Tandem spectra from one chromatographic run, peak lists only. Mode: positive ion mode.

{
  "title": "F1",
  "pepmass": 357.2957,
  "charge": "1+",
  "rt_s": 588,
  "mz_values": [316.8537,227.9220,115.0374,105.0321,267.9638,326.8491,237.9175,287.0038,276.8111,317.8564,298.8453,286.8071,209.9091,285.0034,268.9781,247.1028,91.0533,279.9493,184.8974,223.0759,228.9286,97.9071],
  "intensity_values": [100,44,39,35,29,20,16,11,9,5,5,4,3,3,3,3,3,3,2,2,2,2]
}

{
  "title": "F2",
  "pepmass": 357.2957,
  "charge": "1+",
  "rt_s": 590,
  "mz_values": [245.0840,339.2473,115.0034,341.0237,227.0262,133.0504,296.8546,340.0555,237.2090,321.2578,311.1878,235.1924,348.8646,312.6892,314.2609,322.2688,254.2969,257.2230],
  "intensity_values": [100,35,33,18,17,17,9,7,4,4,3,3,2,2,2,2,2,2]
}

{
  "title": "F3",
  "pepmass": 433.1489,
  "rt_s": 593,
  "mz_values": [320.9380,377.0942,322.9138,388.1877,279.1019,318.9349,210.9472,335.2229,244.9612,215.1186,222.9815,208.8931,415.2906,387.2925,416.2250],
  "intensity_values": [100,58,55,19,16,10,7,7,6,6,6,4,3,3,2]
}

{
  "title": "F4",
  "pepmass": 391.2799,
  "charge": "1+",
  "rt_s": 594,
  "mz_values": [279.0932,148.9717,261.0372,166.9342,113.0853,373.2797,335.0704,374.1341],
  "intensity_values": [100,84,31,25,24,9,5,3]
}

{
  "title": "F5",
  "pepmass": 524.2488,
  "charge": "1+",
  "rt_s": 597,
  "mz_values": [479.1890,423.1271,369.1774,313.1156,184.0707,181.0236,283.1057,193.0596],
  "intensity_values": [100,35,25,7,4,3,2,2]
}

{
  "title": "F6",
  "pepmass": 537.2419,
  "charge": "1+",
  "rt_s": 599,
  "mz_values": [479.1902,147.0787,300.0579,282.0465,299.0574,149.0428,281.0466,416.0329,423.1264,403.1438,369.1767,106.8606,207.9646,421.0917,131.0412,497.8410,119.1083,464.9339,438.0128,155.1926,359.1416,266.2083],
  "intensity_values": [100,20,19,17,17,16,13,12,12,8,8,6,6,6,5,5,5,5,5,5,5,5]
}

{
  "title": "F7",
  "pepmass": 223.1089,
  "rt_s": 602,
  "mz_values": [205.1025,207.0148,145.0725,177.0845,104.9430,163.1862,195.1528,179.2186,191.1454,149.0089,135.0845,123.1104,181.0422,139.1794,109.0027,205.8642,129.1248,165.1870,153.0508,91.0626,121.1481,187.0646],
  "intensity_values": [100,36,32,32,15,13,12,11,9,8,7,7,6,5,5,4,4,4,4,3,3,3]
}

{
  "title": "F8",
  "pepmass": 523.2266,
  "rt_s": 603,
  "mz_values": [463.1939,505.1644,465.2735,385.3874,523.2219,506.1654,514.1530,479.0711,425.2788,449.3948,463.9811,381.2250,361.4006,433.1823,487.2843,435.4616,514.9241,339.1968,475.2732,438.2164,378.3311,460.5045],
  "intensity_values": [100,95,31,30,17,16,6,5,4,4,4,4,3,3,3,3,3,3,3,3,3,3]
}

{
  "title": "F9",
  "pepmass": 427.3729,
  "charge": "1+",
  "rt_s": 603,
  "mz_values": [111.0426,101.0584,129.0528,409.2235,318.8506,198.8948,198.1806,372.9771,136.0593,255.1389,234.7866,269.9220,176.1386],
  "intensity_values": [100,66,45,8,3,3,3,3,3,3,3,2,2]
}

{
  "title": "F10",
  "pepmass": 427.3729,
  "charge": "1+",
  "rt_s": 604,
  "mz_values": [269.1444,287.1382,128.9929,409.2165,410.3022,111.0902,367.0715,141.1286],
  "intensity_values": [100,25,15,11,5,4,4,2]
}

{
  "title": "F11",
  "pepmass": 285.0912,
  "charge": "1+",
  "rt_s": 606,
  "mz_values": [267.1908,229.0560,243.0630,241.0941,257.1995,239.1353,225.1784,253.1762,240.1630,155.0665,211.1753,151.1646,213.1641,250.2368,215.0507,226.2594,104.9808,117.0488,197.0889,223.1609,249.1936,121.0915],
  "intensity_values": [100,44,36,24,18,18,15,14,11,8,8,7,7,7,7,6,6,6,5,4,4,4]
}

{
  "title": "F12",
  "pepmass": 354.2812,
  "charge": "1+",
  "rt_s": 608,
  "mz_values": [103.0553,175.0734,337.2164,336.2426,310.0016,173.9377],
  "intensity_values": [100,94,57,11,3,2]
}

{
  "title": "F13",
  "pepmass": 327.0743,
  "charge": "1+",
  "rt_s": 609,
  "mz_values": [207.0880,105.0138,205.0986,250.9626,309.1687,129.0230,249.1338,267.0639,175.0079,133.1628],
  "intensity_values": [100,69,32,31,12,8,8,4,3,2]
}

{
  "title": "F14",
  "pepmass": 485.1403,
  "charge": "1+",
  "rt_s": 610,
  "mz_values": [467.3561,425.1449,468.4018,427.2308,466.5340,426.2398,440.7451,429.2433,411.1855,387.0979,476.9360,423.3267,444.0699,359.1778,442.4874,381.2424,420.0768,450.3656,232.9926,239.0409,207.0027,327.2815],
  "intensity_values": [100,97,39,37,36,19,17,14,14,14,13,11,10,8,8,7,6,6,6,6,6,6]
}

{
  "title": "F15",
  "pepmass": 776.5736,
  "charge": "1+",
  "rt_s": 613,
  "mz_values": [591.6802,741.6696,759.4554,508.3525,732.4207,746.2347,592.7722,689.6531,691.5546,758.6746,714.4884,690.6935],
  "intensity_values": [100,17,12,10,9,9,7,5,5,5,5,2]
}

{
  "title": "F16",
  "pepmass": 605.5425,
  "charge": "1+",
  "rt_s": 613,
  "mz_values": [605.5413,95.0844,109.0998,97.1000,121.0994,265.2491,135.1150,123.1152,111.1154,149.1304,247.2389,267.2648,137.1309,163.1450,93.0689,107.0840,151.1460,165.1616,125.1309,191.1765,153.1256,251.0710],
  "intensity_values": [100,39,30,20,18,18,18,16,15,9,8,7,7,4,4,4,4,4,3,2,2,2]
}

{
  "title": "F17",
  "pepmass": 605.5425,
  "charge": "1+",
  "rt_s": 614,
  "mz_values": [587.4150,588.3449,545.2125,265.2167,547.2595,548.3244,546.0960,542.1280,575.2308,415.2065,596.9879,569.2943,519.9753,559.8525,556.7513,397.0807,273.7257,343.3794,363.4059,531.7620,195.1891,241.1940],
  "intensity_values": [100,90,40,29,28,27,19,18,16,14,14,14,14,13,12,12,12,11,10,9,9,9]
}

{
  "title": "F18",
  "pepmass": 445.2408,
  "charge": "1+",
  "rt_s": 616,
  "mz_values": [429.1245,427.2655,436.8681,400.2952,340.9932,371.3272,401.3143,413.2385,331.3397,434.0963,333.0074,428.2620,157.1356,291.3174,382.3409,351.2069,356.0674,244.9828,326.0595,223.0791,325.2457,355.2000],
  "intensity_values": [100,24,11,8,8,7,6,6,5,5,5,5,4,4,4,4,4,3,3,3,3,2]
}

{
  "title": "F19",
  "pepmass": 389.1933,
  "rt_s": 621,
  "mz_values": [333.0703,222.0826,371.2349,332.1366,372.2213,221.0840,298.1775,344.1436,326.1808,279.2491,331.4029,344.9406,357.1819,277.2033,283.2240,163.0688,297.1365,304.0901,307.2355,340.3789,353.3516,329.0814],
  "intensity_values": [100,76,53,44,41,30,15,12,8,7,7,6,6,5,5,5,4,4,4,4,4,4]
}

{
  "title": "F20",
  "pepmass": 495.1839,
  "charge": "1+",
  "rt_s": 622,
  "mz_values": [439.1222,369.1776,495.1832,313.1157,181.0236,283.1057,179.0444,127.0139,195.0388,209.0546,383.0602,227.0439,257.0543,175.0134,239.0435,339.1682],
  "intensity_values": [100,96,77,53,30,21,11,10,10,7,6,5,3,3,2,2]
}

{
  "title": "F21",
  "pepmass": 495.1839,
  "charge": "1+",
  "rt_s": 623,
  "mz_values": [439.1086,369.1623,478.2253,477.4846,440.1732,435.0051,313.2249,487.1471,476.7667],
  "intensity_values": [100,16,10,5,3,3,2,2,2]
}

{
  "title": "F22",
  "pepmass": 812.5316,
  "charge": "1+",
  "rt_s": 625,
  "mz_values": [627.6439,725.4991,605.6422,207.9081,714.6732,715.2833,645.6093,454.2884,726.1053,776.2997,794.8076,803.8871,208.9238,767.4272,795.4548,778.2108,530.3342,753.3822,777.4976],
  "intensity_values": [100,97,97,87,44,8,6,5,5,4,3,3,3,3,2,2,2,2,2]
}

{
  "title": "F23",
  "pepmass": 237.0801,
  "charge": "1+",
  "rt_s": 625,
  "mz_values": [116.9665,195.0334,134.9768,227.9222,152.9871],
  "intensity_values": [100,76,11,3,3]
}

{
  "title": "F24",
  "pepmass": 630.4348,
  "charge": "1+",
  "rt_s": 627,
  "mz_values": [185.1014,613.5087,317.2357,612.2857,595.6304,229.2338,572.3845,147.0099,587.0941,604.0967,542.9317,568.1225,574.7518,581.8477,361.3457],
  "intensity_values": [100,34,13,9,5,4,4,3,3,2,2,2,2,2,2]
}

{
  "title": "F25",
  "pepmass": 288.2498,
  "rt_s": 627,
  "mz_values": [106.0850,227.1973,288.2495,178.0684,270.2390,177.0652],
  "intensity_values": [100,42,24,13,5,3]
}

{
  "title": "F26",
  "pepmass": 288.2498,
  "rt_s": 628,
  "mz_values": [106.0510,227.2238,270.1629,88.0890,271.1170,177.9811,226.1897,245.8513,176.9702,193.2360],
  "intensity_values": [100,43,22,14,12,10,4,3,2,2]
}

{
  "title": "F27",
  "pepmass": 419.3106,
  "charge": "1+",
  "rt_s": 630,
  "mz_values": [275.1408,127.0520,293.1425,401.2911,402.2219,359.0663,149.0003,85.1198,361.2965,274.2598,265.2862,378.0954,383.0577,363.3211,321.2483,373.0211,376.2064,167.1251,387.3510,297.9932,378.8872,271.1867],
  "intensity_values": [100,54,52,20,16,15,14,11,7,5,5,5,4,4,4,3,3,3,3,3,3,3]
}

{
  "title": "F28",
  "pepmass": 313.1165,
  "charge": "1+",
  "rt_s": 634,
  "mz_values": [257.0340,83.0022,295.1897,174.9944,205.0351,193.0651,271.2483,227.0714,267.2536,253.2639,285.2279,191.1624,201.1561,105.0462,183.1435,231.0903,149.0387,243.1914,239.1273,281.2387,283.1419,91.0808],
  "intensity_values": [100,31,27,23,16,14,9,9,8,8,5,5,4,4,4,4,3,3,3,3,3,2]
}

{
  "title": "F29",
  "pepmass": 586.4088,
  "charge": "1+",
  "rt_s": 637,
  "mz_values": [185.0771,569.4184,568.3698,542.7864,525.9364,551.3320,186.1552,541.9785,229.1092,317.2347,361.3119,502.2123],
  "intensity_values": [100,30,14,8,4,4,4,3,3,3,2,2]
}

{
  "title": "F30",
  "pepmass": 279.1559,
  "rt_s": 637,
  "mz_values": [149.0214,261.2176,109.0998,95.0844,123.1151,243.2085,105.0324,255.9088,137.0942,107.0843,121.0998,262.0778,179.0326,151.1461,137.1300,135.1156,111.0789,149.1314,191.1405,193.1581,177.1245,219.1717],
  "intensity_values": [100,85,74,60,53,43,43,40,33,28,25,23,22,21,21,20,19,19,19,18,17,16]
}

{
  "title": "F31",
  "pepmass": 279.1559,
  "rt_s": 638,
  "mz_values": [205.0175,261.1613,149.0689,243.2560,233.1640,166.9273,218.9150,201.0941,237.9918,163.2072,223.2101,137.0855,159.0497,141.1112,209.1987,235.1557,237.0865,161.1226,165.1995],
  "intensity_values": [100,63,23,14,8,7,7,6,5,5,5,4,4,4,3,3,3,3,2]
}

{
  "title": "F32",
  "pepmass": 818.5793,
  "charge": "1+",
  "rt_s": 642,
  "mz_values": [633.6654,800.8091,731.4921,801.5842,783.3496,803.3572,619.6068,615.5135,775.4875,778.6727,791.5282,611.4475,677.3975,760.5739,797.8712,716.7650,640.0016,789.2733,740.5870,734.1091,713.4390,756.1249],
  "intensity_values": [100,18,15,14,10,9,6,6,5,5,5,5,4,4,3,3,3,3,3,2,2,2]
}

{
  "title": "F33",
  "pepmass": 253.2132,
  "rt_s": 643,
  "mz_values": [235.1659,217.1513,193.0689,207.2232,195.0269,211.0529,197.1647,225.1527,151.0863,175.0574,169.0576,137.1585,125.1284,165.2065,161.1342,177.1228,147.1444,141.1318,155.1039],
  "intensity_values": [100,31,17,16,13,11,11,6,4,4,4,3,3,3,3,2,2,2,2]
}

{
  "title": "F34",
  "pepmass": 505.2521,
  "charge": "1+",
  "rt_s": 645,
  "mz_values": [447.2423,487.3626,488.4018,445.1932,496.4953,461.0130,466.9667,409.6677,446.0315,462.0655,478.9413,420.1372,423.0638],
  "intensity_values": [100,17,11,9,5,5,4,3,2,2,2,2,2]
}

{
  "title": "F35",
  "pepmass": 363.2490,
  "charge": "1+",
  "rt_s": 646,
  "mz_values": [247.0023,345.1731,99.1309,148.9122,265.1510,195.1163,346.1133,317.2577,133.0355,243.1638,177.1340,331.2670,262.9981,305.7547,257.2160,320.9933,285.1434,89.0555,278.9227,355.3522,219.1392,233.1443],
  "intensity_values": [100,36,31,23,16,9,8,6,5,5,5,4,4,3,3,3,3,3,3,2,2,2]
}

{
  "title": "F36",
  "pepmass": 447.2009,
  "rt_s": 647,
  "mz_values": [447.2003,353.1831,391.1384,297.1216,407.7836,165.0290,358.8937,241.0596,163.0496,335.0761],
  "intensity_values": [100,22,14,2,2,2,1,1,1,1]
}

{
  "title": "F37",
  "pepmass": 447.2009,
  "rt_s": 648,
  "mz_values": [391.1078,353.1208,431.2730,429.1208,289.1422,141.0890,430.4958,438.5336,297.1380,335.1187,307.0732],
  "intensity_values": [100,65,10,8,7,4,4,3,3,2,2]
}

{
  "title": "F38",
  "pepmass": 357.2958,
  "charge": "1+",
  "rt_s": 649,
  "mz_values": [316.8539,267.9642,326.8491,227.9221,115.0375,105.0322,240.2287,287.0019,237.9172,91.0533,298.8416,317.8576,276.8121,268.9926,209.9100],
  "intensity_values": [100,34,28,17,16,15,10,6,5,4,4,4,3,2,2]
}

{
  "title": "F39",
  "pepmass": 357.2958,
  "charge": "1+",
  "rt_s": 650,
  "mz_values": [245.1094,339.1527,114.9633,227.0520,113.1481,341.0464,340.2549,133.0056,297.1146,269.0914,240.1975,311.1859,312.1674,348.7007,321.2809,322.2320,235.1416,221.1734,325.2539,263.0297,246.9384,329.8978],
  "intensity_values": [100,42,35,22,20,16,15,15,9,9,9,6,5,5,4,4,4,3,3,3,2,2]
}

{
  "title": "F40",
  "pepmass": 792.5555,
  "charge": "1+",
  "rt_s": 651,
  "mz_values": [607.6050,705.5098,605.6171,775.7009,774.3104,606.8546,774.9413,747.9030,707.2921,608.3500,784.7194,669.7255,643.4557,727.6093,716.4645,674.1904,693.0427,510.4138,618.4303,732.5737,245.2633,593.4481],
  "intensity_values": [100,27,22,21,21,11,9,9,7,7,5,5,5,5,4,4,4,4,3,3,3,3]
}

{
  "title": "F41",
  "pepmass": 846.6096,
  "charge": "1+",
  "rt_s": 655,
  "mz_values": [661.6696,759.5800,564.3900,828.6456,787.0741,605.6316,762.1998,562.3256,659.7840,828.0046,802.2017,663.0887,811.1112,837.8483,784.2961,763.9714,742.1343,651.9619,703.8988,589.0162,823.7198],
  "intensity_values": [100,11,9,7,7,6,6,5,5,5,5,4,3,3,3,3,3,2,2,2,2]
}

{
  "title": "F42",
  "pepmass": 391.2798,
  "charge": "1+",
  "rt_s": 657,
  "mz_values": [279.0892,148.9514,113.1194,260.9687,166.9314,373.3113],
  "intensity_values": [100,73,27,25,17,6]
}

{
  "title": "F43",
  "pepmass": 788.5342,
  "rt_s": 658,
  "mz_values": [603.6215,770.8710,690.8682,504.2991,744.4613,730.0093,477.9846,752.7190,586.7776,769.9667,240.9707,696.3423,184.0546,592.1317,506.4611,528.9219,692.9470,701.0898,761.7653,703.1921,714.8098],
  "intensity_values": [100,19,7,6,6,5,5,5,4,4,4,3,3,3,3,3,2,2,2,2,2]
}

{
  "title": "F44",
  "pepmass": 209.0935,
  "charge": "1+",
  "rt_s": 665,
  "mz_values": [191.1714,131.0619,153.1788,151.0367,167.0748,165.0532,163.1996,149.0464,109.1250,95.0878,125.0532,192.1618,126.1026,111.1364,133.0038,121.0318,181.0042,106.9832,177.1317,138.1421,179.1603],
  "intensity_values": [100,47,28,21,21,19,15,13,7,6,6,6,5,4,4,3,2,2,2,2,2]
}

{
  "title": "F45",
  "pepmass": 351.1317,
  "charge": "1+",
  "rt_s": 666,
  "mz_values": [333.1903,305.2532,291.0672,306.9716,334.2383,335.6880,292.2925,293.2596,315.2632,213.1977,251.2528,323.3373,237.1780,277.3133,195.1669,187.1207,231.2677,332.2811,306.1699,259.0852,311.0534,161.1743],
  "intensity_values": [100,31,18,12,10,7,7,6,5,5,5,5,5,4,4,4,4,3,3,3,3,3]
}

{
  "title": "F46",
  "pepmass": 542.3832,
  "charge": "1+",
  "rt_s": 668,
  "mz_values": [185.0634,525.4016,524.6976,483.0892,481.9933,523.8302,497.4200,174.1232,317.1675,498.2153,199.1321,470.4085,156.0943,484.1385,457.5446,499.3072,493.1581,466.3715,177.0552,323.2933,500.8336],
  "intensity_values": [100,54,17,7,6,6,5,5,4,4,4,4,4,3,3,3,3,2,2,2,2]
}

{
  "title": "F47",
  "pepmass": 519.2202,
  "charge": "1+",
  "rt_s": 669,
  "mz_values": [463.1825,451.1696,501.3525,462.5144,369.2625,511.0333,502.2811,233.1126,464.1898,434.0088,475.0712,461.3521,459.1146,399.1949],
  "intensity_values": [100,98,9,5,5,5,5,4,4,4,4,3,2,2]
}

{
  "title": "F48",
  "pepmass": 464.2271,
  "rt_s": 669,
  "mz_values": [171.1354,408.0997,275.0048,447.1692,288.2829,407.0893,289.8049,446.3213,95.9624,136.0401,261.1781],
  "intensity_values": [100,80,34,21,17,16,16,16,14,13,12]
}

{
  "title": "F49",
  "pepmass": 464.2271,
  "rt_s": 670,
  "mz_values": [447.1553,408.0821,455.3131,446.2880,433.2310,407.1840,428.3289,401.1040,448.0238,429.2503,403.9296,378.8835,437.0788,431.2532,171.1109,351.0917,371.2001,442.1991,354.6765,316.1712,420.5174,405.1754],
  "intensity_values": [100,54,32,19,12,10,9,9,9,8,8,8,7,6,5,5,4,4,4,4,4,3]
}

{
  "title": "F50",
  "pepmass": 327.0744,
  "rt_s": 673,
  "mz_values": [250.9783,207.1238,309.2558,223.0851,253.1972,267.2111,105.0925,133.1041,205.2476,175.1070,177.1247,179.1389,235.2237,285.1020,308.2227,206.1554,271.1146,281.1882,162.0902,315.0178,241.2875,209.0692],
  "intensity_values": [100,51,33,27,22,16,13,12,9,8,6,6,5,4,4,4,4,3,3,3,3,3]
}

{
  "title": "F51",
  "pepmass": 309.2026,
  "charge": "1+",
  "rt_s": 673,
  "mz_values": [253.1400,221.1141,115.0375,309.2015,193.1194,165.0523,277.1761,203.1036,197.0780,175.1093,231.1137,205.0981,179.1038,133.0994,121.0996,249.1810,161.0938,105.0686,273.1239],
  "intensity_values": [100,100,35,32,10,9,7,5,5,5,5,4,3,3,3,3,2,2,2]
}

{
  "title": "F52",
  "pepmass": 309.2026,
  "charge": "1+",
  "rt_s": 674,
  "mz_values": [253.0933,221.0411,277.1020,291.2286,231.0857,263.1983,115.0821,161.0713,193.1325,281.1472,239.1266,259.1519,249.0216,227.1929,204.9793],
  "intensity_values": [100,83,66,16,10,7,6,5,5,4,3,3,3,2,2]
}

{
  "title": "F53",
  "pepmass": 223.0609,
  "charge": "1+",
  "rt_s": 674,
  "mz_values": [223.0610,207.0295,209.0089,105.0323,145.0630,164.9556,205.0982,210.9879,205.1562],
  "intensity_values": [100,51,26,15,4,3,2,2,1]
}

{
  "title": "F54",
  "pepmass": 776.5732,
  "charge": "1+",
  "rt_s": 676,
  "mz_values": [591.5480,759.7335,716.4186,659.8364,568.9858,733.0319,758.5504,640.1252,314.9431,678.0671,421.3436,603.1894,617.9792,392.3608,717.5117,553.9115,582.5241,749.0511,652.1157,479.3722,599.6045,547.4772],
  "intensity_values": [100,19,16,8,7,6,6,6,6,6,5,4,4,4,4,3,3,3,3,3,3,3]
}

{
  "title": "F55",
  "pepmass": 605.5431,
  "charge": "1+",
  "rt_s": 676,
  "mz_values": [95.0844,109.0998,97.1000,121.0995,135.1150,123.1152,605.5397,111.1153,149.1304,93.0687,107.0839,265.2498,137.1307,153.1257,247.2370,163.1467,125.1306,151.1458,165.1621,91.0528,278.9204,164.9272],
  "intensity_values": [100,63,47,46,39,26,21,19,19,17,15,13,11,8,7,6,5,5,5,4,4,3]
}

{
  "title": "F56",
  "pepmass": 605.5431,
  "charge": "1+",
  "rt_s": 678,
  "mz_values": [587.3858,588.5282,267.2347,265.2341,577.2401,561.0414,578.0469,547.4260,461.3508,596.8992,521.0534,458.2247,546.0419,542.3577,597.5010,367.9198,570.2270,545.0508,562.8437,467.5671,462.2429,507.2674],
  "intensity_values": [100,42,39,34,31,29,29,28,27,25,25,22,22,22,21,21,20,20,19,18,18,18]
}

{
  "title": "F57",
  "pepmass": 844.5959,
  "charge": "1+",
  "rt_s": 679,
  "mz_values": [659.6445,827.9655,826.1772,757.5576,809.4719,792.0291,400.3262,603.8112,807.1146,784.4309,808.6063,826.8737],
  "intensity_values": [100,11,10,9,5,3,3,3,3,2,2,2]
}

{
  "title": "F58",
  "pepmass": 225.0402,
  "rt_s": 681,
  "mz_values": [105.0323,209.0258,166.9551,207.1717,147.0419,211.0055,179.1770,197.0932,105.0683,165.0529,109.1001,95.0844,123.1154,207.1348,202.0108,207.1457,182.1512,208.1665],
  "intensity_values": [100,15,15,10,9,8,7,6,5,5,4,4,3,3,2,2,2,2]
}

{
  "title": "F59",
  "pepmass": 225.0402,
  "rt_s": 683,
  "mz_values": [207.2015,209.1133,105.0517,197.2084,165.0478,189.2278,182.2218,123.1066,141.1350,153.1175,151.0482,169.0117,155.0851,167.1836,183.1873,210.8866,124.0946,121.0162,196.2322,108.1169,73.0920],
  "intensity_values": [100,90,40,20,16,16,11,9,8,7,6,6,6,5,4,3,3,3,2,2,2]
}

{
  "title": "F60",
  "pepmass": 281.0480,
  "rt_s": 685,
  "mz_values": [263.1444,239.2130,221.2085,245.0993,223.0139,123.0331,249.1882,151.0758,207.1049,181.0429,237.1300,235.0756,147.0490,163.0526,217.2393,194.9068,203.0084,222.0930,185.1174,170.9700,253.1058,177.1353],
  "intensity_values": [100,12,11,10,9,7,5,5,4,4,4,4,4,4,3,3,2,2,2,2,2,2]
}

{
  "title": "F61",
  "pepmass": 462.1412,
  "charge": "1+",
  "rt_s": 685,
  "mz_values": [354.1862,165.0286,353.1825,406.1566,298.1252,166.0323,241.0597,405.1491,242.0618,109.0398,297.1202,453.3238,278.6899,437.3586,247.8631,137.8369,219.0031,101.9523,427.2856],
  "intensity_values": [100,70,41,31,15,15,12,10,9,9,7,5,4,4,4,4,4,4,4]
}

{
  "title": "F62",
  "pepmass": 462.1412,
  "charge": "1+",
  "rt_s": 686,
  "mz_values": [445.0767,444.1623,405.2088,353.2209,406.1826,354.2230,377.1521,417.8447,308.3372,415.2606,402.0823,445.6808,349.0217],
  "intensity_values": [100,34,33,27,26,14,3,3,3,2,2,2,2]
}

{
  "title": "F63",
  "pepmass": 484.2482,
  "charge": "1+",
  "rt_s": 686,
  "mz_values": [225.1089,395.2011,155.1042,133.0840,153.0887,99.0794,101.0582],
  "intensity_values": [100,24,8,5,4,2,2]
}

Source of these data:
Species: Homo sapiens
MS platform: LTQ Orbitrap Velos
This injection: extract: MPLEx chloroform/methanol, organic phase (lipids); method: lipidomics LC-MS/MS, positive mode, C18 column, LTQ Orbitrap Velos; strain: Calu-3; treatment: pandemic H1N1 influenza virus (Cal04); time: 7 h; material: cultured lung cells, lipid extract
Study: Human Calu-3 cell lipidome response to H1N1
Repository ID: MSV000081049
